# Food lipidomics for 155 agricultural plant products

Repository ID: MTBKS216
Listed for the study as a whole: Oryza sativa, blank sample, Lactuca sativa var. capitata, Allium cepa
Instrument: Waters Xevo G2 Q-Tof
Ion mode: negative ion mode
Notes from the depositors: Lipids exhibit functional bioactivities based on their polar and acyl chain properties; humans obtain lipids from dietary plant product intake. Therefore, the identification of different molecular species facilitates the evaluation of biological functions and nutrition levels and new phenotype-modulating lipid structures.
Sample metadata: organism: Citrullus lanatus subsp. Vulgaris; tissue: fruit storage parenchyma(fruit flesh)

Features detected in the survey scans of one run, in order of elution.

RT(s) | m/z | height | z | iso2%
808 | 320.7185 | 2.3e2 | - | -
808 | 210.9526 | 2.1e2 | - | -
808 | 210.8990 | 1.9e2 | - | -
808 | 122.0371 | 1.5e2 | - | -
808 | 228.9778 | 1.7e2 | - | -
809 | 123.0549 | 3.3e2 | - | -
809 | 143.8652 | 2.9e2 | - | -
809 | 221.8402 | 2.7e2 | - | -
809 | 322.7077 | 2.3e2 | - | -
810 | 278.7398 | 3.7e2 | - | -
810 | 106.0384 | 3.1e2 | - | -
810 | 144.8787 | 2.3e2 | - | -
810 | 211.9611 | 2.2e2 | - | -
810 | 214.8793 | 4.1e2 | - | -
810 | 142.8835 | 2.3e2 | - | -
810 | 216.8781 | 1.7e2 | - | -
810 | 136.0495 | 3.1e2 | - | -
810 | 243.8934 | 3.5e2 | - | -
810 | 121.0438 | 2.0e2 | - | -
810 | 212.8883 | 1.9e2 | - | -
811 | 189.8585 | 5.2e2 | - | -
811 | 144.8815 | 2.1e2 | - | -
811 | 260.9330 | 1.6e2 | - | -
812 | 141.8682 | 5.4e2 | - | -
812 | 210.9505 | 3.2e2 | - | -
812 | 109.0343 | 2.5e2 | - | -
812 | 160.8424 | 4.1e2 | - | -
812 | 136.8627 | 3.6e2 | - | -
812 | 228.9839 | 2.2e2 | - | -
812 | 106.0425 | 2.2e2 | - | -
812 | 130.0396 | 2.5e2 | - | -
812 | 320.7236 | 2.3e2 | - | -
812 | 276.7389 | 2.2e2 | - | -
813 | 322.7198 | 3.6e2 | - | -
813 | 184.9163 | 3.2e2 | - | -
813 | 141.8707 | 2.9e2 | - | -
813 | 221.8447 | 2.5e2 | - | -
813 | 107.0253 | 2.3e2 | - | -
813 | 137.0110 | 2.8e2 | - | -
814 | 195.8094 | 3.0e2 | - | -
814 | 122.8963 | 2.6e2 | - | -
814 | 230.7640 | 1.7e2 | - | -
814 | 170.8830 | 1.6e2 | - | -
814 | 278.7456 | 1.5e2 | - | -
814 | 324.7146 | 2.1e2 | - | -
814 | 122.0336 | 1.7e2 | - | -
814 | 219.8444 | 3.5e2 | - | -
814 | 178.9761 | 2.2e2 | - | -
814 | 232.7655 | 1.9e2 | - | -
815 | 280.7374 | 2.0e2 | - | -
815 | 232.7593 | 4.2e2 | - | -
815 | 178.9789 | 3.1e2 | - | -
815 | 164.8374 | 2.8e2 | - | -
815 | 143.8637 | 2.7e2 | - | -
815 | 121.0324 | 2.2e2 | - | -
816 | 180.8406 | 4.7e2 | - | -
816 | 162.8437 | 3.2e2 | - | -
816 | 134.0368 | 2.1e2 | - | -
816 | 243.9035 | 1.9e2 | - | -
816 | 160.8440 | 5.2e2 | - | -
816 | 141.8674 | 4.8e2 | - | -
816 | 182.9183 | 4.8e2 | - | -
816 | 203.9408 | 3.3e2 | - | -
816 | 221.8410 | 1.9e2 | - | -
817 | 245.8963 | 2.0e2 | - | -
817 | 234.7634 | 2.8e2 | - | -
817 | 148.0495 | 2.4e2 | - | -
817 | 178.9785 | 2.7e2 | - | -
817 | 276.7427 | 2.1e2 | - | -
818 | 210.9462 | 3.7e2 | - | -
818 | 320.7156 | 3.4e2 | - | -
818 | 137.0111 | 2.7e2 | - | -
818 | 184.9179 | 2.1e2 | - | -
818 | 143.8647 | 2.1e2 | - | -
818 | 214.8787 | 4.0e2 | - | -
819 | 195.8090 | 3.5e2 | - | -
819 | 341.0532 | 1.5e2 | - | -
819 | 106.0462 | 1.6e2 | - | -
819 | 121.0412 | 2.8e2 | - | -
819 | 203.9382 | 2.4e2 | - | -
819 | 216.8774 | 1.7e2 | - | -
820 | 189.8638 | 4.1e2 | - | -
820 | 197.8086 | 3.5e2 | - | -
820 | 243.8992 | 2.8e2 | - | -
820 | 130.0396 | 2.3e2 | - | -
820 | 206.9720 | 3.0e2 | - | -
820 | 146.9680 | 1.8e2 | - | -
820 | 136.8612 | 3.8e2 | - | -
821 | 232.7657 | 2.2e2 | - | -
821 | 134.0400 | 1.9e2 | - | -
821 | 107.0228 | 2.1e2 | - | -
821 | 324.7166 | 1.6e2 | - | -
821 | 144.0606 | 1.5e2 | - | -
821 | 137.0078 | 2.4e2 | - | -
821 | 210.8976 | 1.9e2 | - | -
821 | 143.8666 | 3.1e2 | - | -
821 | 174.9522 | 2.6e2 | - | -
822 | 252.9974 | 1.7e2 | - | -
822 | 160.8412 | 3.6e2 | - | -
822 | 195.8118 | 3.0e2 | - | -
822 | 146.9638 | 2.8e2 | - | -
822 | 166.9076 | 1.6e2 | - | -
823 | 189.8646 | 1.9e2 | - | -
823 | 322.7150 | 3.9e2 | - | -
823 | 214.8832 | 3.5e2 | - | -
823 | 123.0556 | 2.5e2 | - | -
823 | 203.9447 | 2.1e2 | - | -
824 | 197.8101 | 4.1e2 | - | -
824 | 137.0120 | 3.2e2 | - | -
824 | 163.9097 | 2.3e2 | - | -
824 | 176.8462 | 5.4e2 | - | -
824 | 141.8667 | 4.4e2 | - | -
824 | 130.0371 | 3.2e2 | - | -
824 | 216.8788 | 1.7e2 | - | -
824 | 280.7324 | 1.5e2 | - | -
824 | 210.9498 | 4.3e2 | - | -
824 | 148.0529 | 2.3e2 | - | -
824 | 136.0509 | 2.2e2 | - | -
825 | 170.8865 | 2.6e2 | - | -
825 | 313.0510 | 1.5e2 | - | -
825 | 107.0236 | 4.8e2 | - | -
825 | 106.0422 | 3.4e2 | - | -
825 | 121.0406 | 3.3e2 | - | -
825 | 232.7606 | 2.2e2 | - | -
825 | 142.8823 | 2.0e2 | - | -
825 | 274.7454 | 2.0e2 | - | -
825 | 221.8474 | 1.9e2 | - | -
826 | 141.8701 | 3.4e2 | - | -
826 | 106.0381 | 2.6e2 | - | -
826 | 278.7385 | 2.2e2 | - | -
826 | 278.7317 | 2.2e2 | - | -
826 | 174.9544 | 1.7e2 | - | -
826 | 243.8986 | 1.9e2 | - | -
826 | 324.7125 | 1.8e2 | - | -
827 | 136.8610 | 3.6e2 | - | -
827 | 142.8794 | 2.2e2 | - | -
827 | 276.7335 | 1.8e2 | - | -
827 | 320.7106 | 1.8e2 | - | -
827 | 197.8059 | 3.0e2 | - | -
827 | 221.8432 | 2.7e2 | - | -
827 | 143.8612 | 2.1e2 | - | -
827 | 241.8906 | 1.7e2 | - | -
828 | 182.9234 | 4.3e2 | - | -
828 | 195.9043 | 3.2e2 | - | -
828 | 221.8372 | 3.1e2 | - | -
828 | 160.8448 | 2.7e2 | - | -
828 | 234.7570 | 2.1e2 | - | -
828 | 122.8919 | 4.0e2 | - | -
829 | 134.0369 | 2.8e2 | - | -
829 | 166.9060 | 1.9e2 | - | -
829 | 124.0522 | 1.6e2 | - | -
829 | 106.0392 | 2.4e2 | - | -
829 | 189.8609 | 4.2e2 | - | -
830 | 210.9488 | 5.2e2 | - | -
830 | 195.9093 | 2.6e2 | - | -
830 | 123.0596 | 1.7e2 | - | -
830 | 322.7186 | 1.5e2 | - | -
830 | 243.8984 | 2.2e2 | - | -
830 | 142.8848 | 2.1e2 | - | -
830 | 148.0533 | 1.7e2 | - | -
831 | 216.8784 | 2.3e2 | - | -
831 | 160.8414 | 4.4e2 | - | -
831 | 137.0105 | 2.6e2 | - | -
831 | 144.8778 | 1.7e2 | - | -
831 | 324.7113 | 1.6e2 | - | -
831 | 136.8622 | 3.3e2 | - | -
832 | 214.8782 | 3.7e2 | - | -
832 | 278.7369 | 2.4e2 | - | -
832 | 137.0141 | 1.8e2 | - | -
833 | 178.9744 | 2.7e2 | - | -
833 | 143.8649 | 3.1e2 | - | -
834 | 182.9213 | 5.2e2 | - | -
834 | 168.8858 | 4.1e2 | - | -
834 | 122.8963 | 3.3e2 | - | -
834 | 341.0515 | 2.1e2 | - | -
834 | 322.7111 | 3.7e2 | - | -
834 | 219.8465 | 3.8e2 | - | -
834 | 206.9735 | 2.8e2 | - | -
835 | 341.0589 | 2.4e2 | - | -
835 | 320.7135 | 2.8e2 | - | -
835 | 189.8615 | 4.7e2 | - | -
835 | 134.0371 | 2.3e2 | - | -
836 | 107.0251 | 3.1e2 | - | -
836 | 174.9571 | 2.1e2 | - | -
836 | 210.9464 | 4.6e2 | - | -
836 | 206.9757 | 3.6e2 | - | -
836 | 148.0516 | 2.4e2 | - | -
836 | 122.8939 | 1.5e2 | - | -
836 | 221.8429 | 2.6e2 | - | -
837 | 106.0430 | 3.1e2 | - | -
837 | 178.9822 | 1.7e2 | - | -
837 | 320.7192 | 3.3e2 | - | -
837 | 230.7603 | 3.2e2 | - | -
837 | 144.8774 | 1.7e2 | - | -
838 | 162.8448 | 3.0e2 | - | -
838 | 195.8093 | 2.5e2 | - | -
838 | 206.9705 | 2.0e2 | - | -
838 | 142.8834 | 2.4e2 | - | -
838 | 199.8021 | 2.3e2 | - | -
838 | 123.0571 | 2.3e2 | - | -
838 | 324.7093 | 1.6e2 | - | -
838 | 149.9178 | 3.2e2 | - | -
838 | 137.0100 | 2.9e2 | - | -
838 | 203.9412 | 1.6e2 | - | -
838 | 298.9958 | 1.5e2 | - | -
839 | 143.8699 | 3.5e2 | - | -
840 | 195.8119 | 4.4e2 | - | -
840 | 136.8615 | 3.2e2 | - | -
840 | 341.0482 | 1.6e2 | - | -
840 | 141.8692 | 4.3e2 | - | -
840 | 106.0394 | 3.5e2 | - | -
840 | 122.8936 | 3.4e2 | - | -
840 | 320.7115 | 1.7e2 | - | -
841 | 189.8578 | 4.8e2 | - | -
841 | 144.8821 | 2.4e2 | - | -
841 | 130.0393 | 2.3e2 | - | -
841 | 178.9793 | 3.6e2 | - | -
841 | 243.8987 | 4.5e2 | - | -
841 | 221.8430 | 2.3e2 | - | -
842 | 142.8818 | 1.5e2 | - | -
842 | 276.7415 | 1.8e2 | - | -
843 | 160.8505 | 3.2e2 | - | -
843 | 320.7175 | 2.4e2 | - | -
843 | 276.7375 | 2.2e2 | - | -
843 | 148.0483 | 2.1e2 | - | -
843 | 137.0073 | 1.9e2 | - | -
843 | 160.8411 | 4.2e2 | - | -
843 | 232.7672 | 2.6e2 | - | -
843 | 280.7426 | 2.2e2 | - | -
843 | 141.8665 | 4.1e2 | - | -
843 | 168.8997 | 2.4e2 | - | -
843 | 178.9807 | 1.9e2 | - | -
843 | 278.7443 | 1.9e2 | - | -
843 | 261.8904 | 1.5e2 | - | -
844 | 143.8661 | 4.3e2 | - | -
844 | 206.9747 | 3.2e2 | - | -
844 | 199.8064 | 2.4e2 | - | -
844 | 195.8078 | 3.1e2 | - | -
844 | 245.8977 | 1.5e2 | - | -
845 | 160.8377 | 2.4e2 | - | -
845 | 102.9505 | 2.1e2 | - | -
845 | 216.8784 | 2.8e2 | - | -
845 | 322.7149 | 4.2e2 | - | -
846 | 219.8485 | 3.7e2 | - | -
846 | 160.8424 | 3.6e2 | - | -
846 | 320.7185 | 2.6e2 | - | -
846 | 136.0527 | 1.9e2 | - | -
846 | 252.9954 | 1.7e2 | - | -
846 | 210.9474 | 3.8e2 | - | -
846 | 257.8188 | 1.6e2 | - | -
846 | 214.8794 | 4.7e2 | - | -
847 | 124.0480 | 2.0e2 | - | -
847 | 320.7106 | 1.8e2 | - | -
847 | 232.7589 | 1.7e2 | - | -
847 | 195.8138 | 4.7e2 | - | -
847 | 243.9042 | 2.4e2 | - | -
847 | 221.8400 | 2.2e2 | - | -
847 | 324.7175 | 1.6e2 | - | -
848 | 168.8885 | 4.6e2 | - | -
848 | 180.9224 | 4.4e2 | - | -
848 | 322.7194 | 3.1e2 | - | -
848 | 214.8809 | 4.5e2 | - | -
848 | 137.0118 | 3.9e2 | - | -
848 | 178.9805 | 1.9e2 | - | -
848 | 195.9063 | 3.6e2 | - | -
848 | 106.0412 | 2.1e2 | - | -
848 | 120.0565 | 1.9e2 | - | -
849 | 221.8438 | 2.4e2 | - | -
849 | 206.9753 | 2.3e2 | - | -
849 | 142.8785 | 1.8e2 | - | -
849 | 124.0548 | 1.7e2 | - | -
849 | 216.8784 | 1.9e2 | - | -
849 | 162.8364 | 5.0e2 | - | -
849 | 219.8439 | 4.8e2 | - | -
849 | 144.8821 | 3.6e2 | - | -
849 | 130.0419 | 2.1e2 | - | -
849 | 136.0522 | 1.9e2 | - | -
850 | 255.8213 | 3.1e2 | - | -
850 | 123.9004 | 1.7e2 | - | -
850 | 189.8567 | 5.1e2 | - | -
850 | 146.9396 | 2.4e2 | - | -
850 | 166.9059 | 1.6e2 | - | -
851 | 232.7644 | 2.0e2 | - | -
851 | 102.9506 | 1.7e2 | - | -
851 | 199.8055 | 3.8e2 | - | -
851 | 210.9475 | 3.5e2 | - | -
851 | 142.8810 | 1.8e2 | - | -
852 | 256.9542 | 2.6e2 | - | -
852 | 137.0087 | 1.5e2 | - | -
852 | 121.0406 | 2.3e2 | - | -
853 | 276.7418 | 1.5e2 | - | -
853 | 143.8670 | 3.9e2 | - | -
853 | 221.8391 | 2.9e2 | - | -
854 | 136.8611 | 2.8e2 | - | -
854 | 195.9048 | 3.6e2 | - | -
854 | 195.8131 | 3.4e2 | - | -
854 | 122.8957 | 2.7e2 | - | -
854 | 102.9474 | 2.6e2 | - | -
854 | 322.7164 | 3.6e2 | - | -
854 | 341.0558 | 2.4e2 | - | -
854 | 130.0432 | 2.3e2 | - | -
855 | 197.8085 | 5.0e2 | - | -
855 | 210.9488 | 3.9e2 | - | -
855 | 122.0343 | 2.2e2 | - | -
855 | 162.8399 | 3.8e2 | - | -
855 | 182.9185 | 4.6e2 | - | -
855 | 132.8673 | 4.4e2 | - | -
855 | 170.8799 | 3.3e2 | - | -
855 | 428.6377 | 3.0e2 | - | -
855 | 256.9613 | 2.1e2 | - | -
856 | 124.0473 | 1.8e2 | - | -
856 | 182.9226 | 3.4e2 | - | -
856 | 137.0091 | 2.5e2 | - | -
857 | 206.9743 | 4.8e2 | - | -
857 | 170.8837 | 2.3e2 | - | -
857 | 143.0374 | 1.5e2 | - | -
858 | 144.8814 | 2.0e2 | - | -
858 | 132.8697 | 3.8e2 | - | -
858 | 142.8849 | 1.7e2 | - | -
858 | 219.8457 | 5.1e2 | - | -
858 | 168.8887 | 4.4e2 | - | -
858 | 178.9783 | 4.0e2 | - | -
858 | 189.8594 | 5.5e2 | - | -
858 | 169.8775 | 1.7e2 | - | -
858 | 174.9529 | 1.6e2 | - | -
859 | 137.0113 | 2.8e2 | - | -
859 | 134.8623 | 3.4e2 | - | -
859 | 180.9252 | 4.1e2 | - | -
859 | 143.8660 | 3.2e2 | - | -
859 | 322.7123 | 2.3e2 | - | -
859 | 136.0525 | 1.8e2 | - | -
860 | 243.9019 | 3.9e2 | - | -
860 | 146.9398 | 1.7e2 | - | -
860 | 320.7149 | 2.6e2 | - | -
860 | 142.8813 | 4.0e2 | - | -
860 | 256.9592 | 2.1e2 | - | -
860 | 257.8210 | 2.0e2 | - | -
861 | 255.8209 | 5.2e2 | - | -
861 | 180.8408 | 5.0e2 | - | -
861 | 106.0417 | 1.8e2 | - | -
861 | 164.8373 | 2.0e2 | - | -
862 | 195.8095 | 4.9e2 | - | -
862 | 107.0248 | 2.5e2 | - | -
862 | 210.9533 | 3.8e2 | - | -
862 | 162.8388 | 3.2e2 | - | -
862 | 195.9053 | 3.4e2 | - | -
862 | 216.8739 | 3.0e2 | - | -
863 | 122.8937 | 2.8e2 | - | -
863 | 210.9505 | 4.3e2 | - | -
863 | 168.8853 | 3.9e2 | - | -
863 | 144.8806 | 3.0e2 | - | -
863 | 278.7422 | 2.2e2 | - | -
864 | 142.8826 | 2.9e2 | - | -
864 | 130.0442 | 1.5e2 | - | -
865 | 195.8095 | 5.2e2 | - | -
865 | 123.0560 | 2.3e2 | - | -
865 | 160.0500 | 1.9e2 | - | -
865 | 259.8228 | 1.5e2 | - | -
865 | 324.7160 | 2.3e2 | - | -
865 | 322.7181 | 3.1e2 | - | -
866 | 257.8138 | 2.4e2 | - | -
866 | 137.0107 | 2.3e2 | - | -
866 | 148.0525 | 2.0e2 | - | -
866 | 195.9081 | 2.6e2 | - | -
866 | 143.8681 | 2.1e2 | - | -
867 | 178.9795 | 2.3e2 | - | -
867 | 324.7111 | 1.8e2 | - | -
867 | 221.8448 | 2.5e2 | - | -
867 | 121.0409 | 2.2e2 | - | -
867 | 123.0533 | 1.7e2 | - | -
867 | 143.8645 | 2.8e2 | - | -
867 | 106.0418 | 2.2e2 | - | -
867 | 141.0175 | 1.8e2 | - | -
867 | 320.7173 | 3.2e2 | - | -
867 | 146.9403 | 2.5e2 | - | -
868 | 122.8924 | 2.0e2 | - | -
868 | 276.7372 | 1.8e2 | - | -
868 | 298.9997 | 1.6e2 | - | -
868 | 119.0256 | 1.6e2 | - | -
868 | 274.7437 | 2.5e2 | - | -
